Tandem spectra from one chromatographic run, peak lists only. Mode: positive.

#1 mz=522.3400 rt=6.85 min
104.107(40)
105.110(13)
184.073(100)
185.077(36)
186.077(23)
339.279(2)
503.331(2)
504.335(10)
522.345(16)

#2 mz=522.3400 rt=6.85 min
184.053(28)
185.083(11)
186.094(5)
502.431(4)
503.419(64)
504.409(100)

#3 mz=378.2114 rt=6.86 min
99.043(55)
111.148(19)
113.058(27)
115.042(29)
123.121(43)
141.088(23)
155.037(19)
157.106(40)
248.215(32)
342.410(21)
343.320(22)
359.395(28)
360.309(100)
361.217(79)

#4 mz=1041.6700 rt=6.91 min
104.107(60)
105.110(10)
125.000(2)
184.073(100)
185.077(18)
186.077(6)
258.110(3)
502.329(8)
503.332(11)
504.335(7)
520.340(38)
521.343(56)
522.345(37)

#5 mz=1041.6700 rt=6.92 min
502.389(11)
503.359(15)
504.366(6)
520.434(74)
521.398(100)
522.365(44)
534.404(6)
535.404(8)
536.382(3)
623.541(27)
624.518(45)
625.497(25)

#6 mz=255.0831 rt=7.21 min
123.094(8)
137.089(5)
153.167(4)
167.175(12)
181.093(7)
191.198(7)
195.147(55)
197.194(9)
199.096(5)
209.151(22)
213.076(8)
219.139(24)
227.163(6)
237.159(100)

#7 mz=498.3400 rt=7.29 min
104.107(4)
184.073(100)
185.077(45)
186.077(33)
480.338(3)

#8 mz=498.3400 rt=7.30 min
184.078(88)
185.076(34)
186.068(21)
478.381(5)
479.407(54)
480.376(100)

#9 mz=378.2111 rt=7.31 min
97.078(19)
99.077(35)
111.122(19)
113.052(34)
115.085(50)
123.141(25)
141.117(25)
157.121(24)
195.204(19)
248.231(43)
318.335(16)
342.420(18)
360.306(100)
361.186(65)

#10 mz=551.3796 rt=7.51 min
146.982(96)
346.333(57)
368.315(6)
492.307(100)
551.381(20)

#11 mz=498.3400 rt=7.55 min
104.107(38)
105.110(10)
184.073(100)
185.077(35)
186.077(21)
479.331(3)
480.334(6)
498.345(10)

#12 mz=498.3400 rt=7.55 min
104.124(7)
184.122(25)
185.113(8)
479.422(100)
480.364(28)

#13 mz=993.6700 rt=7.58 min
104.107(62)
105.110(11)
125.000(2)
184.073(100)
185.077(19)
186.077(7)
258.110(2)
478.329(8)
479.332(12)
480.334(7)
496.339(42)
497.343(63)
498.345(40)

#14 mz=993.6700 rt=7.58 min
478.390(13)
479.399(15)
480.360(7)
496.431(78)
497.382(100)
498.345(50)
510.385(6)
511.380(8)
512.363(4)
599.486(28)
600.485(48)
601.472(32)

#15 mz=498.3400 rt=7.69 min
104.107(45)
105.110(15)
184.073(100)
185.077(41)
186.077(28)
315.280(2)
480.335(11)
498.344(28)

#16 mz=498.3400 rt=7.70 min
104.113(9)
105.120(4)
184.096(31)
185.112(13)
186.095(6)
478.422(5)
479.427(82)
480.397(100)

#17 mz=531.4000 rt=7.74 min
104.107(43)
105.110(14)
184.073(100)
185.077(33)
186.077(21)
512.391(7)
513.395(12)
531.400(47)

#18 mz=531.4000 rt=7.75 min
184.050(27)
185.082(8)
186.103(3)
511.694(4)
512.477(100)
513.433(60)

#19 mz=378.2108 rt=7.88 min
97.073(38)
99.058(63)
101.088(16)
113.115(30)
115.082(39)
123.158(28)
141.112(26)
157.144(46)
195.183(16)
248.203(18)
318.177(24)
343.283(18)
360.193(100)
361.205(99)

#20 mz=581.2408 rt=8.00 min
525.326(100)
526.152(71)

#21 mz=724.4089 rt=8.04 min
436.212(26)
451.207(25)
594.337(61)
635.530(31)
661.538(28)
663.393(45)
664.489(54)
666.541(30)
689.522(54)
693.514(25)
705.455(40)
706.481(100)
707.529(91)
715.882(37)

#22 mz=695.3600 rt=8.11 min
184.118(27)
393.356(28)
395.088(29)
409.349(25)
521.555(31)
565.451(43)
607.596(28)
635.548(42)
637.296(29)
649.616(30)
676.487(26)
677.523(100)
678.537(57)
686.590(54)

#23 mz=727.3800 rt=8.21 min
123.042(2)
369.183(9)
504.830(2)
557.206(3)
613.267(33)
669.330(100)
727.384(39)

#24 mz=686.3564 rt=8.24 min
123.042(8)
133.086(7)
184.073(19)
226.063(10)
230.093(20)
241.063(12)
245.093(21)
255.230(8)
386.208(100)
401.208(75)
571.402(7)
654.129(5)
655.985(5)
669.311(6)

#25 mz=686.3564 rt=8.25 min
369.269(2)
386.258(6)
401.214(6)
628.471(2)
651.506(3)
668.644(9)
669.433(100)

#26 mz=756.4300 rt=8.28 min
93.090(3)
130.952(3)
133.086(9)
293.250(4)
296.934(3)
337.323(3)
369.182(19)
478.816(4)
547.662(4)
613.268(49)
669.330(100)
756.431(18)

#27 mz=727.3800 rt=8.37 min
123.042(6)
369.180(6)
375.829(3)
613.269(29)
669.330(100)
705.522(3)
727.384(42)

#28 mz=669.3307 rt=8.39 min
181.026(20)
189.031(4)
227.047(3)
245.093(8)
283.109(12)
313.119(31)
339.171(3)
353.187(2)
369.182(100)
383.198(3)
501.143(4)
557.206(52)
613.268(80)
669.330(31)

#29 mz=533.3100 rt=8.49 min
403.237(11)
419.260(5)
445.428(9)
471.495(6)
473.343(26)
474.317(8)
475.336(9)
487.520(7)
497.492(28)
498.376(6)
514.611(13)
515.484(100)
516.344(15)
524.819(16)

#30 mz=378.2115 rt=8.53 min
97.132(15)
99.014(29)
111.110(13)
113.132(14)
115.149(16)
123.033(10)
141.087(11)
157.137(19)
231.221(10)
248.168(15)
318.213(16)
319.202(100)
360.283(46)
361.173(26)

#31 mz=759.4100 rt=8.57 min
123.041(3)
184.073(3)
241.061(7)
245.093(11)
301.156(3)
371.197(5)
401.208(100)
645.292(2)
701.357(52)

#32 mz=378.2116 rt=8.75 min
111.099(40)
113.143(56)
115.087(42)
123.167(22)
141.133(26)
157.104(59)
195.146(20)
248.244(56)
311.310(14)
318.240(28)
319.304(31)
343.217(20)
360.284(100)
361.232(92)

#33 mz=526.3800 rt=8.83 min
104.107(5)
184.073(100)
185.077(39)
186.077(26)
199.133(3)
283.262(4)
508.365(5)
526.380(14)

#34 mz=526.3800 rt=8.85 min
184.061(68)
185.082(31)
186.058(20)
506.455(3)
507.565(15)
508.441(100)
509.424(17)

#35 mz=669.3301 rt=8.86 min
181.026(18)
189.031(3)
227.047(3)
245.093(8)
283.109(12)
313.120(31)
339.172(3)
353.188(2)
369.182(100)
383.198(3)
501.143(4)
557.206(57)
613.269(93)
669.331(42)

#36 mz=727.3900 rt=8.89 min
365.289(30)
367.296(40)
439.305(32)
467.369(30)
483.452(38)
497.313(34)
539.198(40)
597.344(89)
623.425(31)
639.383(49)
667.525(38)
669.533(73)
709.516(100)
710.490(32)

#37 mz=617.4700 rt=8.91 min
337.228(100)
339.212(51)
487.209(7)
557.405(6)
559.315(5)
599.404(21)
600.344(8)

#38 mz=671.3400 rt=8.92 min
181.026(3)
197.057(3)
284.114(3)
313.119(4)
314.123(6)
369.181(18)
370.185(27)
371.188(25)
419.238(3)
558.208(15)
559.211(24)
575.348(4)
614.270(33)
615.274(100)

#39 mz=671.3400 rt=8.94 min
283.267(7)
369.177(5)
370.156(6)
558.230(5)
559.252(4)
575.350(14)
593.322(29)
613.327(14)
614.319(100)
615.261(91)
621.317(8)
639.312(14)
653.420(24)
654.522(15)

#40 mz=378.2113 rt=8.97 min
97.108(35)
99.055(51)
111.111(27)
113.115(27)
115.149(33)
123.069(42)
137.162(15)
141.156(25)
157.029(44)
248.231(31)
318.188(25)
343.122(29)
360.117(100)
361.164(81)

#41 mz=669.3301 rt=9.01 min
181.026(17)
189.031(3)
195.042(3)
227.047(3)
245.093(8)
283.109(11)
313.119(31)
353.187(3)
369.182(100)
383.199(3)
501.143(4)
557.206(57)
613.268(93)
669.329(44)

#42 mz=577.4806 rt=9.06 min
279.201(8)
357.339(3)
375.352(8)
391.379(4)
401.337(3)
419.276(4)
433.346(5)
447.322(3)
523.451(8)
541.446(28)
558.678(6)
559.490(100)
560.438(3)
568.833(2)

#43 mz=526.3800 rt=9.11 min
104.107(38)
105.110(11)
184.073(100)
185.077(33)
186.077(18)
507.363(6)
508.366(9)
526.376(20)

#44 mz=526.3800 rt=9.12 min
184.070(22)
185.049(6)
507.405(100)
508.307(26)

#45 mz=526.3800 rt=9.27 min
104.107(44)
105.110(15)
184.073(100)
185.076(38)
186.077(27)
343.308(2)
508.366(14)
526.376(31)

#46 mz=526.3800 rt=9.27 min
184.110(21)
185.114(7)
186.118(4)
506.478(4)
507.460(28)
508.430(100)
509.362(2)

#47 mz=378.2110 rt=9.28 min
95.098(20)
97.132(31)
99.000(59)
101.061(29)
123.129(34)
157.029(45)
231.196(15)
248.225(35)
290.337(13)
318.238(27)
343.197(25)
359.388(24)
360.334(100)
361.229(74)

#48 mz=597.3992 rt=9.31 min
219.187(100)
524.247(5)
578.620(2)
579.732(10)
580.435(15)

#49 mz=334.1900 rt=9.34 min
97.110(24)
99.124(16)
101.119(31)
113.029(21)
115.051(19)
123.138(16)
157.091(16)
169.164(19)
171.198(27)
215.145(20)
274.251(17)
299.155(14)
316.270(65)
317.248(100)

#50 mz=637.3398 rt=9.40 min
165.031(14)
229.098(3)
241.062(7)
297.125(12)
353.187(100)
355.215(6)
356.218(7)
357.222(2)
393.085(5)
525.161(8)
525.224(20)
581.285(80)
637.341(94)

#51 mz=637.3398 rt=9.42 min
353.187(10)
355.256(2)
356.250(2)
525.270(4)
577.427(3)
581.334(100)
619.402(6)

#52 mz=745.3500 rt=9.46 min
123.041(100)
133.086(54)
137.057(77)
177.111(42)
181.082(41)
184.073(67)
195.098(75)
211.093(38)
237.111(45)
380.690(28)
530.978(29)
561.406(54)
562.414(52)
669.186(29)

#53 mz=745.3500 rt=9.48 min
313.197(7)
615.347(27)
657.464(9)
669.485(7)
683.649(7)
684.487(7)
685.408(50)
686.385(19)
687.429(10)
701.489(7)
709.649(6)
726.651(11)
727.561(100)
728.586(29)

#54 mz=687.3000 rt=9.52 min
198.992(6)
331.085(7)
387.148(37)
519.109(6)
575.171(46)
631.234(100)
687.295(42)

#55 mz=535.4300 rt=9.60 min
143.071(4)
237.219(3)
263.265(4)
357.391(4)
375.437(9)
377.361(8)
391.395(9)
457.457(8)
467.455(18)
485.469(23)
489.480(3)
499.502(22)
503.479(16)
517.491(100)

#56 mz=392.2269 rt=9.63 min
97.042(25)
99.041(19)
113.090(24)
149.018(18)
279.199(30)
280.197(32)
293.245(23)
321.310(18)
336.939(19)
356.260(17)
357.146(29)
373.368(28)
374.284(97)
375.177(100)

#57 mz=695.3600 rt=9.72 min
393.203(22)
407.309(23)
413.116(23)
423.134(23)
451.237(26)
479.406(20)
565.243(55)
581.128(23)
607.448(37)
635.419(63)
637.368(51)
651.507(21)
659.394(100)
677.396(93)

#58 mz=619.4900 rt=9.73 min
337.244(4)
339.274(100)
339.881(4)
601.470(3)

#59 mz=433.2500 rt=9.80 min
165.117(5)
283.258(16)
303.258(5)
319.162(5)
321.014(8)
373.180(9)
375.250(7)
387.309(6)
389.279(5)
397.420(11)
398.240(4)
414.387(6)
415.337(100)
416.292(34)

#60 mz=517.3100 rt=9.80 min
123.042(11)
237.145(19)
247.166(60)
255.120(19)
265.177(16)
275.196(16)
293.208(73)
319.194(17)
457.132(100)
467.387(27)
475.142(35)
485.399(17)
499.409(16)
499.464(11)

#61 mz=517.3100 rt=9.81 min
237.241(9)
265.247(10)
293.208(69)
387.341(16)
429.376(9)
443.414(9)
457.225(50)
459.321(12)
467.432(22)
473.224(9)
481.357(12)
485.515(15)
499.388(100)
500.343(20)

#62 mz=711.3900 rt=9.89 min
123.041(5)
137.057(2)
181.085(2)
195.099(3)
223.093(2)
237.110(2)
369.182(100)
447.169(32)
597.276(4)
613.414(4)
621.308(5)
653.335(10)

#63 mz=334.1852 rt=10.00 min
99.135(14)
101.138(40)
109.148(15)
113.055(19)
149.090(20)
157.120(19)
169.119(27)
171.104(31)
215.117(16)
257.194(13)
274.171(13)
299.214(15)
316.225(72)
317.114(100)

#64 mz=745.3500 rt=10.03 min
95.048(4)
123.041(6)
133.904(5)
195.100(6)
252.993(4)
253.099(6)
409.176(5)
461.402(5)
535.211(6)
575.181(6)
631.234(57)
687.296(100)
745.339(39)

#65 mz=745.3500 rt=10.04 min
615.403(2)
685.463(4)
686.734(3)
687.349(100)
726.700(3)
727.660(15)
728.639(6)

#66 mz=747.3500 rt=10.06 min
437.717(3)
547.426(3)
559.513(2)
615.545(3)
617.340(5)
659.703(2)
673.391(2)
687.456(14)
688.454(42)
689.401(100)
728.620(4)
729.620(15)
730.656(4)
739.165(4)

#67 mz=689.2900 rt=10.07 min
198.992(7)
200.989(23)
331.086(5)
332.089(4)
333.083(28)
387.148(8)
388.152(12)
389.146(69)
521.108(17)
576.175(13)
577.170(89)
632.237(12)
633.233(100)
689.296(19)

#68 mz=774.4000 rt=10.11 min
585.452(2)
643.304(5)
644.412(4)
653.347(4)
685.488(2)
687.274(100)
713.449(5)
714.439(4)
716.397(3)
730.613(3)
739.410(4)
755.660(5)
756.638(8)
757.639(14)

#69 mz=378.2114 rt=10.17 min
97.081(33)
99.077(46)
101.033(26)
111.106(32)
113.130(36)
115.010(53)
123.158(30)
141.086(18)
157.017(35)
248.226(33)
290.244(18)
343.156(36)
360.267(95)
361.222(100)

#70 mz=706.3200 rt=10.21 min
184.091(8)
576.439(18)
617.547(5)
618.551(7)
645.550(7)
646.476(8)
647.495(5)
648.451(12)
660.505(5)
671.548(12)
687.610(10)
688.507(27)
689.376(100)
697.727(7)

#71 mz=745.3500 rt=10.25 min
184.046(10)
555.345(8)
557.343(13)
613.365(10)
615.435(33)
657.432(17)
685.533(31)
686.723(18)
687.489(86)
709.347(8)
713.577(10)
726.653(11)
727.616(100)
728.700(53)

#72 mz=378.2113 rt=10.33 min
95.116(19)
97.084(44)
99.031(67)
101.041(30)
111.071(39)
113.014(36)
115.069(46)
123.018(42)
141.036(27)
157.089(46)
248.181(44)
343.244(20)
360.227(84)
361.230(100)

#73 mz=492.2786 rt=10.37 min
111.049(6)
113.078(10)
123.118(12)
157.119(9)
248.226(6)
362.295(25)
432.395(15)
434.399(7)
456.499(10)
457.358(10)
473.573(25)
474.454(100)
475.291(45)
483.736(12)

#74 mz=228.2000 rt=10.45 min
109.150(3)
129.060(2)
170.121(3)
175.147(40)
193.167(89)
210.244(20)
211.178(100)

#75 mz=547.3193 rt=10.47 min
309.226(6)
417.192(19)
431.371(6)
433.368(8)
459.325(14)
487.287(31)
489.299(13)
503.382(9)
511.468(13)
512.373(14)
515.376(6)
528.570(43)
529.459(100)
530.389(56)

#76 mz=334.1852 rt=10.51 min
97.105(22)
99.107(14)
101.108(35)
109.138(15)
113.032(15)
115.148(18)
157.143(17)
167.111(13)
169.138(29)
171.108(20)
274.182(14)
299.092(20)
316.145(64)
317.191(100)

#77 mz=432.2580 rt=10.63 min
302.941(5)
313.315(9)
320.841(6)
323.023(5)
345.269(5)
373.404(7)
375.253(8)
387.340(6)
397.315(7)
398.271(5)
405.393(5)
414.487(6)
415.422(100)
416.288(35)

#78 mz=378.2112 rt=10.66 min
99.061(52)
101.028(35)
111.045(33)
113.143(39)
115.079(43)
125.100(12)
141.031(34)
157.035(37)
248.235(33)
318.230(23)
343.171(18)
360.326(84)
361.204(100)
363.231(10)

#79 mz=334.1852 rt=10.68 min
101.051(12)
109.034(11)
111.128(8)
113.056(14)
115.079(12)
157.163(7)
167.164(8)
169.162(11)
171.136(13)
204.111(7)
215.178(10)
299.184(21)
316.190(29)
317.186(100)

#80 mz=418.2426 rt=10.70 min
275.220(6)
293.231(6)
305.219(5)
307.361(6)
331.325(9)
359.291(16)
361.291(10)
363.209(18)
373.389(8)
375.310(9)
383.251(11)
384.344(6)
401.304(100)
402.272(23)

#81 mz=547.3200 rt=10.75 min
417.276(12)
447.325(4)
459.416(7)
473.401(4)
485.380(5)
487.324(12)
489.315(7)
503.380(5)
511.451(7)
512.435(8)
528.690(41)
529.535(100)
530.336(30)
538.508(4)

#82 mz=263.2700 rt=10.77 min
132.132(100)
146.132(3)
205.223(3)
217.242(3)
235.245(2)
245.188(25)

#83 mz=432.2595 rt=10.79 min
312.277(6)
313.248(12)
320.890(12)
322.917(7)
345.215(8)
373.224(10)
375.177(9)
387.396(8)
397.297(9)
398.262(6)
405.463(8)
414.505(6)
415.364(100)
416.239(53)

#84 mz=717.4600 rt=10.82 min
191.170(6)
532.281(5)
588.349(2)
644.380(24)
699.553(12)
700.500(100)

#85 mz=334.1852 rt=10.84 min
97.114(27)
99.014(17)
101.120(21)
113.121(22)
115.148(22)
123.141(14)
149.059(11)
157.071(26)
167.087(17)
169.164(19)
171.009(22)
299.250(29)
316.182(64)
317.178(100)

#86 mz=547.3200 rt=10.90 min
361.239(6)
417.187(15)
459.161(10)
485.437(5)
487.112(16)
489.268(13)
503.183(6)
511.433(11)
512.303(8)
515.407(5)
528.607(43)
529.442(100)
530.293(36)
538.623(5)

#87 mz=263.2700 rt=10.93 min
132.095(100)
146.076(3)
203.174(2)
205.107(2)
217.251(3)
221.121(3)
235.124(2)
245.157(28)

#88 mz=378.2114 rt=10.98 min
99.042(51)
101.134(24)
111.102(26)
113.069(36)
115.029(43)
123.146(17)
141.137(25)
157.042(40)
248.208(28)
318.258(20)
343.342(13)
359.314(24)
360.402(100)
361.287(69)

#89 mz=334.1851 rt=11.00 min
97.121(26)
109.081(13)
111.143(17)
113.090(25)
149.137(16)
157.013(18)
167.116(14)
169.074(21)
171.217(26)
215.179(12)
289.252(9)
299.273(19)
316.242(69)
317.194(100)

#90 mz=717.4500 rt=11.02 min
184.144(6)
513.334(4)
529.287(5)
587.313(13)
603.543(4)
619.412(5)
643.299(10)
644.365(20)
657.462(15)
659.387(11)
673.362(5)
698.760(8)
699.692(45)
700.477(100)

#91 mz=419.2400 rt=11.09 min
195.095(10)
275.120(9)
321.244(7)
357.266(8)
359.137(20)
361.265(10)
363.201(18)
373.386(10)
375.250(8)
383.277(14)
384.294(7)
400.353(7)
401.298(100)
402.171(32)

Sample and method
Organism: Homo sapiens
Instrument: LTQ Velos ETD
Method: LC-MS/MS lipidomics, positive mode
Material: blood plasma
Title: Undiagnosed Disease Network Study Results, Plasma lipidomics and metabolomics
